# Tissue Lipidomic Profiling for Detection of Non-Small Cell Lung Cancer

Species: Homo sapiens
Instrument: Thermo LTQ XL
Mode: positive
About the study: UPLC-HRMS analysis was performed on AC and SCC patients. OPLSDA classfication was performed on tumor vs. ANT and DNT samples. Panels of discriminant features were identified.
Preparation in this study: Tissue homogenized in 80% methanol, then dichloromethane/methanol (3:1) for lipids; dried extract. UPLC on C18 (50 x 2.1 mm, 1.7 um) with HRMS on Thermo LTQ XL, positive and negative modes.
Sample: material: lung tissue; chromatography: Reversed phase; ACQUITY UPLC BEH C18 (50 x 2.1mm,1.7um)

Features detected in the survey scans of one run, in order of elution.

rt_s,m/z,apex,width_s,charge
38,476.2640,3.8e6,9,-
38,580.2902,3.6e6,7,-
38,177.0245,3.3e6,13,-
38,349.1973,3.3e6,9,-
38,207.9981,3.2e6,15,-
38,235.0567,2.8e6,19,-
38,200.0406,2.6e6,17,-
38,398.3989,2.3e6,9,-
38,196.8778,2.1e6,15,-
38,245.9540,2.1e6,11,-
38,216.0145,2.0e6,13,-
38,215.9645,1.9e6,13,-
38,232.8965,1.9e6,11,-
38,407.1828,1.5e6,7,-
40,867.3709,1.0e7,6,1
40,444.3081,8.9e6,9,-
40,532.2902,8.5e6,10,-
40,839.3391,6.3e6,7,1
40,182.0811,5.4e6,21,-
40,137.0709,5.3e6,16,-
40,133.0317,5.1e6,31,-
40,228.1957,4.8e6,13,-
40,570.2457,4.3e6,6,-
40,360.2742,4.2e6,9,-
40,488.3343,4.0e6,7,-
40,267.1224,4.0e6,10,-
40,180.9038,3.8e6,19,-
40,342.2636,3.4e6,14,-
40,490.2431,3.3e6,9,-
40,178.0086,3.3e6,19,-
40,561.3167,3.2e6,7,-
40,375.2138,3.1e6,7,-
40,121.0649,2.9e6,26,-
40,498.2592,2.8e6,10,-
40,142.9480,2.8e6,14,-
40,644.4512,2.8e6,8,-
40,391.1875,2.5e6,11,-
40,350.2301,2.4e6,11,-
40,580.3263,2.3e6,9,-
40,165.0546,2.2e6,18,-
40,104.0709,1.9e6,44,-
40,312.2297,1.8e6,7,-
42,148.0603,1.1e7,17,-
42,368.2791,1.1e7,10,1
42,120.0656,8.9e6,26,-
42,114.0664,8.7e6,59,-
42,126.0220,8.5e6,23,-
42,547.1060,8.4e6,13,1
42,281.1381,8.3e6,9,-
42,406.3523,6.7e6,11,1
42,386.2897,6.7e6,11,-
42,197.1007,6.6e6,22,-
42,351.1931,5.6e6,11,-
42,338.2663,5.1e6,8,-
42,147.0763,5.1e6,17,-
42,412.3055,4.9e6,11,-
42,351.2126,4.8e6,13,-
42,579.3495,4.3e6,9,-
42,152.0566,4.0e6,19,-
42,222.0290,3.8e6,24,-
42,290.2687,3.7e6,16,-
42,164.9300,3.0e6,15,-
42,106.0502,3.0e6,30,-
42,354.2403,2.9e6,8,-
42,105.0701,2.9e6,14,-
42,136.0756,2.8e6,29,-
42,667.4025,2.3e6,7,-
42,214.1800,2.3e6,17,-
42,295.1174,1.5e6,7,-
42,537.2590,1.4e6,9,-
42,306.1826,1.4e6,7,-
42,201.9641,1.3e6,13,-
42,563.3758,1.3e6,9,-
44,388.3053,1.0e7,10,1
44,293.2108,9.3e6,9,1
44,349.1768,9.2e6,9,-
44,130.0499,7.3e6,17,-
44,316.2844,6.8e6,9,-
44,288.2892,6.8e6,10,-
44,200.1643,5.5e6,24,-
44,561.3394,5.3e6,8,-
44,292.2255,4.6e6,13,-
44,135.0803,4.3e6,11,-
44,438.3206,4.1e6,11,-
44,314.2688,4.0e6,11,-
44,310.2369,4.0e6,13,-
44,186.2215,4.0e6,17,-
44,428.3134,4.0e6,7,-
44,535.3233,3.9e6,7,-
44,134.0634,3.7e6,13,-
44,146.0810,3.6e6,95,-
44,312.2526,3.4e6,18,-
44,256.2630,3.3e6,20,-
44,353.2290,3.0e6,10,-
44,178.0586,3.0e6,28,-
44,359.2189,2.6e6,14,-
44,102.0553,2.5e6,23,-
44,134.0447,2.3e6,17,-
44,283.0185,2.3e6,14,-
44,185.9901,2.0e6,10,-
44,290.2091,1.9e6,11,-
44,173.1284,1.7e6,25,-
44,166.0824,1.4e6,19,-
45,156.0766,1.1e7,29,-
45,464.3361,1.0e7,11,1
45,368.3132,1.0e7,8,-
45,390.3573,9.5e6,8,-
45,681.4177,8.7e6,8,1
45,412.3392,7.8e6,7,-
45,773.4437,6.7e6,8,1
45,270.2424,4.6e6,13,-
45,725.4443,4.6e6,8,-
45,619.3813,4.2e6,8,-
45,598.4519,3.9e6,9,-
45,311.2214,3.6e6,10,-
45,144.1018,3.6e6,138,-
45,817.4701,3.4e6,8,-
45,769.4704,3.1e6,7,-
45,308.1984,2.9e6,14,-
45,188.1756,2.3e6,27,-
45,397.2006,2.3e6,10,-
45,732.4428,2.2e6,7,-
45,114.0552,2.2e6,13,-
48,637.3916,1.1e7,9,1
48,445.3129,7.7e6,11,-
48,664.4620,7.5e6,9,-
48,489.3394,7.2e6,9,-
48,643.2843,5.9e6,9,-
48,533.3657,5.8e6,9,-
48,708.4881,4.8e6,9,-
48,420.3095,4.6e6,15,-
48,625.3917,4.4e6,6,-
48,656.4935,4.2e6,9,-
48,660.4880,4.1e6,9,-
48,119.0898,3.7e6,36,-
48,577.3915,3.4e6,9,-
48,659.2584,3.2e6,7,-
48,540.4105,3.2e6,11,-
48,752.5144,2.9e6,6,-
48,669.4174,2.7e6,6,-
48,189.1345,2.2e6,23,-
48,621.4172,2.0e6,14,-
48,704.5144,2.0e6,7,-
49,128.0706,1.1e7,88,-
49,261.2210,1.0e7,9,-
49,875.5118,1.0e7,9,1
49,572.4361,9.9e6,9,1
49,333.1823,8.5e6,9,-
49,401.3734,7.7e6,9,-
49,466.3524,7.6e6,9,-
49,581.3654,6.5e6,9,-
49,603.2922,6.3e6,7,-
49,919.5377,6.1e6,7,1
49,149.0232,5.9e6,9,-
49,258.2789,5.9e6,9,-
49,616.4625,5.7e6,7,1
49,462.3418,4.8e6,9,-
49,158.1174,4.6e6,37,-
49,316.3206,4.6e6,11,-
49,898.6076,4.5e6,9,-
49,369.3472,4.5e6,9,-
49,613.4911,4.5e6,9,-
49,815.5111,4.0e6,5,-
49,314.3414,3.4e6,11,-
49,963.5632,3.3e6,7,-
49,279.1589,3.2e6,5,-
49,289.2272,3.0e6,7,-
49,714.5354,2.8e6,7,-
49,735.4630,2.5e6,7,-
49,472.3415,2.4e6,9,-
49,179.1428,2.4e6,7,-
49,579.2923,2.1e6,5,-
49,522.2823,1.9e6,5,-
49,132.0655,1.8e6,13,-
49,490.2901,1.7e6,5,-
49,170.1174,1.6e6,33,-
49,473.2654,1.5e6,7,-
50,396.3310,1.1e7,11,1
50,401.2869,1.0e7,11,-
50,468.3080,9.6e6,11,1
50,531.2688,8.5e6,7,1
50,854.5828,8.0e6,7,1
50,402.3864,6.0e6,13,1
50,303.2315,5.4e6,11,-
50,268.2633,5.4e6,9,-
50,286.2738,4.4e6,13,-
50,547.2431,4.0e6,7,-
50,383.2786,3.5e6,6,-
50,189.1596,3.1e6,19,-
50,200.2007,2.9e6,7,-
50,411.3212,2.5e6,9,-
50,224.2007,2.1e6,6,-
50,379.3050,2.1e6,7,-
50,251.2366,1.9e6,11,-
51,526.2914,1.0e7,19,1
51,373.2346,9.1e6,11,1
51,357.2605,7.8e6,11,-
51,361.2731,7.1e6,15,-
51,566.3213,7.0e6,8,-
51,352.3053,6.8e6,9,-
51,377.2082,6.0e6,9,-
51,727.4599,5.8e6,9,-
51,426.3476,4.5e6,8,1
51,771.4855,4.2e6,9,1
51,516.3057,3.6e6,8,-
51,695.4322,3.2e6,11,-
51,142.0263,3.1e6,34,-
51,739.4591,2.7e6,7,-
51,198.1850,2.6e6,9,-
51,427.0947,2.4e6,27,-
51,311.2578,2.4e6,7,-
51,288.1989,2.3e6,8,-
51,619.2848,2.2e6,7,-
51,509.3347,2.0e6,8,-
51,185.0765,1.9e6,27,-
51,124.0870,1.9e6,167,-
52,524.2744,1.1e7,8,-
52,364.2607,9.3e6,12,-
52,335.2787,7.6e6,11,-
52,356.2789,7.2e6,9,-
52,361.2342,6.9e6,8,-
52,683.4331,6.6e6,11,1
52,386.3259,5.9e6,11,-
52,313.2347,5.3e6,8,-
52,338.2274,5.2e6,16,-
52,491.2764,4.7e6,9,-
52,329.2085,4.4e6,8,-
52,582.2947,4.2e6,8,-
52,651.4067,4.2e6,14,-
52,186.1487,4.0e6,37,-
52,572.3342,3.9e6,6,-
52,276.2319,3.4e6,16,-
52,392.3139,2.7e6,6,-
52,233.2262,2.2e6,7,-
52,406.3290,2.0e6,19,-
52,309.2978,1.6e6,9,-
54,542.3213,1.1e7,10,1
54,639.4072,9.7e6,10,1
54,339.3002,9.7e6,9,-
54,586.4519,7.7e6,11,-
54,607.3809,7.5e6,9,-
54,630.4782,5.9e6,11,-
54,596.3843,5.5e6,10,-
54,540.2483,5.3e6,8,-
54,374.3162,5.3e6,10,-
54,245.2262,4.2e6,11,-
54,291.2525,4.2e6,10,-
54,172.1330,3.5e6,26,-
54,341.3050,3.1e6,15,-
54,332.2612,2.8e6,9,-
54,281.2471,2.7e6,11,-
54,440.3704,2.3e6,10,-
56,542.4255,9.7e6,9,-
56,478.2924,9.6e6,10,1
56,530.2877,8.5e6,9,1
56,418.3885,8.5e6,8,-
56,558.2948,8.2e6,9,1
56,252.2683,7.8e6,10,-
56,563.3550,7.8e6,10,-
56,297.2423,4.9e6,12,-
56,319.2246,4.3e6,12,-
56,538.3471,3.9e6,17,-
56,492.3672,3.3e6,11,-
56,156.1381,3.0e6,8,-
56,686.4618,2.8e6,7,-
56,396.3443,2.7e6,8,-
56,498.2824,2.6e6,12,-
56,322.2718,2.3e6,13,-
56,335.1982,2.2e6,8,-
56,826.5206,1.8e6,18,-
58,342.3726,1.0e7,9,-
58,498.3993,9.9e6,10,1
58,313.2732,9.2e6,16,1
58,463.3022,8.3e6,8,-
58,454.3733,8.1e6,8,-
58,435.2499,6.6e6,7,-
58,714.4928,5.7e6,8,1
58,528.3084,5.5e6,14,1
58,621.3018,5.5e6,19,-
58,415.3029,5.3e6,6,-
58,482.3234,5.1e6,8,-
58,753.4755,4.9e6,7,-
58,623.5714,4.8e6,7,-
58,555.2922,4.8e6,10,-
58,475.3021,4.6e6,12,-
58,444.4038,4.3e6,9,-
58,668.4118,4.2e6,10,-
58,474.3572,4.0e6,12,-
58,468.3679,3.9e6,12,-
58,713.4218,3.8e6,8,-
58,736.5191,3.5e6,7,-
58,797.5007,3.5e6,9,-
58,692.4928,3.4e6,7,-
58,358.2767,3.2e6,7,-
58,264.2683,3.1e6,8,-
58,637.2735,2.9e6,8,-
58,170.0660,2.1e6,24,-
58,459.3287,1.9e6,7,-
60,410.3472,1.1e7,10,1
60,599.3181,9.3e6,10,1
60,732.5463,7.9e6,8,1
60,387.2502,6.5e6,12,-
60,546.3562,6.1e6,8,-
60,549.2584,5.9e6,8,-
60,776.5718,5.9e6,6,-
60,604.4412,5.9e6,10,1
60,431.2765,5.3e6,7,-
60,371.2762,5.0e6,8,-
60,648.4667,4.8e6,8,-
60,419.2763,4.6e6,9,-
60,252.2318,4.1e6,10,-
60,625.3698,4.0e6,8,1
60,650.4018,3.9e6,14,-
60,669.3942,3.5e6,6,-
60,810.5868,3.2e6,5,-
60,397.2946,2.6e6,7,-
60,449.2658,2.4e6,9,-
61,688.5199,1.1e7,8,1
61,665.4225,1.0e7,9,-
61,349.2945,9.1e6,8,-
61,342.3363,8.5e6,10,-
61,314.3049,8.1e6,23,1
61,709.4486,7.8e6,9,-
61,551.4494,7.8e6,10,-
61,475.2817,6.6e6,9,-
61,476.3730,6.2e6,10,1
61,784.5711,5.8e6,7,1
61,560.4150,5.5e6,9,1
61,322.2950,4.6e6,7,-
61,343.2242,4.3e6,5,-
61,666.3965,4.0e6,12,-
61,581.3437,3.9e6,6,-
61,548.3004,3.0e6,7,-
61,718.4278,2.3e6,10,-
61,708.4430,2.1e6,5,-
61,811.5161,1.9e6,7,-
61,582.3550,1.8e6,7,-
61,680.4121,1.5e6,10,-
62,350.3160,1.0e7,11,1
62,305.2682,8.7e6,9,-
62,296.2944,5.9e6,12,-
62,507.2704,4.8e6,10,-
62,467.2764,4.5e6,9,-
62,516.3892,3.9e6,10,-
62,790.5871,3.2e6,10,-
62,151.0351,2.9e6,20,-
62,694.4276,2.9e6,10,-
62,346.9796,2.7e6,7,-
62,706.4274,2.2e6,12,-
62,472.3631,1.9e6,7,-
64,572.3715,4.5e6,9,1
64,746.5613,4.2e6,12,-
64,676.4172,3.4e6,9,-
64,537.3184,3.3e6,7,-
64,605.4226,3.3e6,9,-
64,524.3337,3.0e6,6,-
64,638.4015,2.9e6,8,-
64,399.3577,2.3e6,7,-
64,462.2969,2.2e6,10,-
64,692.4122,2.2e6,14,-
64,435.3324,1.9e6,14,-
65,991.6710,1.1e7,7,1
65,580.3605,9.7e6,16,1
65,336.3256,9.2e6,9,1
65,228.2320,8.6e6,9,-
65,368.3520,6.9e6,9,1
65,392.2922,6.2e6,9,-
65,702.5350,5.7e6,12,1
65,723.4634,4.7e6,14,1
65,561.3971,4.7e6,9,-
65,517.3708,4.5e6,10,-
65,393.2397,3.6e6,8,-
65,124.0829,3.4e6,8,-
65,410.2664,3.1e6,8,-
65,722.4580,2.3e6,14,-
65,702.4335,2.2e6,15,-
65,690.4324,2.0e6,23,-
65,356.3157,2.0e6,19,-
65,746.4584,1.7e6,8,-
65,653.6173,1.6e6,7,-
65,124.9999,1.4e6,15,-
67,614.4829,9.4e6,12,1
67,489.3180,8.7e6,11,1
67,658.5090,7.9e6,12,1
67,376.3318,7.3e6,15,1
67,560.3102,6.2e6,8,1
67,635.4123,6.2e6,15,-
67,390.2766,5.7e6,10,-
67,473.3446,4.8e6,11,-
67,679.4380,4.6e6,14,-
67,652.4172,4.5e6,10,1
67,688.4173,4.3e6,12,-
67,436.2818,3.9e6,12,-
67,670.4505,3.9e6,8,-
67,496.3709,3.9e6,11,-
67,606.3762,3.4e6,19,-
67,526.4102,3.4e6,11,-
67,680.4458,3.3e6,21,-
67,396.4560,3.2e6,6,-
67,312.3257,2.9e6,16,-
